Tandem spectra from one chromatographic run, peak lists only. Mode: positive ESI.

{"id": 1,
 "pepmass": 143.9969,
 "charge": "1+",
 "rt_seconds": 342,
 "mzs": [56.9653,60.9581,62.9294,70.0128,79.0181,84.9598,88.0232,97.0075,102.9703,103.9556,120.0237,120.9651,120.9810,121.9661,122.0192],
 "intensities": [1295,1136,2358,845,6597,5918,6289,1097,1552,1097,1576,362,341,10000,6543]}

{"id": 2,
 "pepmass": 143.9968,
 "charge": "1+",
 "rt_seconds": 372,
 "mzs": [56.9653,60.9581,62.9294,70.0128,79.0180,84.9598,88.0232,97.0074,97.0288,102.9702,103.9555,120.0236,120.9648,120.9807,121.9661,122.0192],
 "intensities": [1306,1095,2213,956,8975,3792,6787,792,213,993,825,800,337,202,10000,2920]}

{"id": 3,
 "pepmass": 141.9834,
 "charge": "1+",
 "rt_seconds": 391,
 "mzs": [56.9651,58.9612,59.9307,60.9580,70.0128,71.0607,72.9375,74.0966,75.1001,79.0181,88.0232,97.0289,100.9566,113.9636,116.8981,118.9674,120.0238,131.9742],
 "intensities": [1231,598,1947,2072,1606,268,1254,320,703,9971,7632,346,668,587,295,10000,490,439]}

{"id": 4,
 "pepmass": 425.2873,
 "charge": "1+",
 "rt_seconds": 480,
 "mzs": [57.0808,80.9480,126.1579,255.0247,421.7738,425.2869],
 "intensities": [511,1196,648,602,756,10000]}

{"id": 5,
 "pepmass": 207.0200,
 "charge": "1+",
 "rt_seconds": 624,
 "mzs": [115.9641,116.9717,133.9747,156.9902,165.9906,184.0015],
 "intensities": [10000,426,3923,433,543,1188]}

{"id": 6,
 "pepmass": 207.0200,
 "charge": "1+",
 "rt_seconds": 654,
 "mzs": [115.9640,116.9722,133.9745,156.9901,165.9907,184.0015],
 "intensities": [10000,513,3577,513,653,1077]}

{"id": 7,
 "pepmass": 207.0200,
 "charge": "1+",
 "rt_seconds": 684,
 "mzs": [115.9640,116.9722,133.9745,156.9904,165.9909,184.0015],
 "intensities": [10000,575,3850,342,525,1057]}

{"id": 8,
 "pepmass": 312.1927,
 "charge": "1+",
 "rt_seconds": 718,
 "mzs": [84.9598,102.9701,107.0601,124.0868,148.0871,172.0872,174.8998,189.1132,192.9104,202.8954,210.9209,213.1128,220.9054,230.1404,230.8898,237.9085,238.9162,248.9001,254.1383,265.9151,266.9105,271.1651,312.1915],
 "intensities": [4277,748,360,246,737,210,2327,930,5068,349,2432,842,2556,2410,956,209,1935,10000,1393,211,5591,310,1302]}

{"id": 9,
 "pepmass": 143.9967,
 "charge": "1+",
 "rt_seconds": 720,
 "mzs": [56.9652,60.9581,61.9282,62.9294,70.0129,79.0180,84.9597,88.0231,97.0075,102.9701,103.9554,116.9715,118.9673,120.0236,120.9648,120.9805,121.9661,122.0191],
 "intensities": [1030,1259,479,2113,820,5991,7676,4580,531,1740,1082,318,237,893,1794,927,10000,3181]}

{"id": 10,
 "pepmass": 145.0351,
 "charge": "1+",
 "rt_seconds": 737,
 "mzs": [62.9294,78.9971,84.9597,97.0075,102.9701,103.9555,121.9660,122.0191],
 "intensities": [652,241,1429,1047,232,324,3389,10000]}

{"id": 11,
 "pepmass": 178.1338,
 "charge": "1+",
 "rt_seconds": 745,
 "mzs": [88.0219,91.1283,102.9477,119.0492,131.9741,149.9862,155.9744,178.1342],
 "intensities": [187,166,233,437,1300,278,1606,10000]}

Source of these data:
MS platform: Q Exactive
This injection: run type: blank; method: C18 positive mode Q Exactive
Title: ONR Primary - Human-Plasma
MassIVE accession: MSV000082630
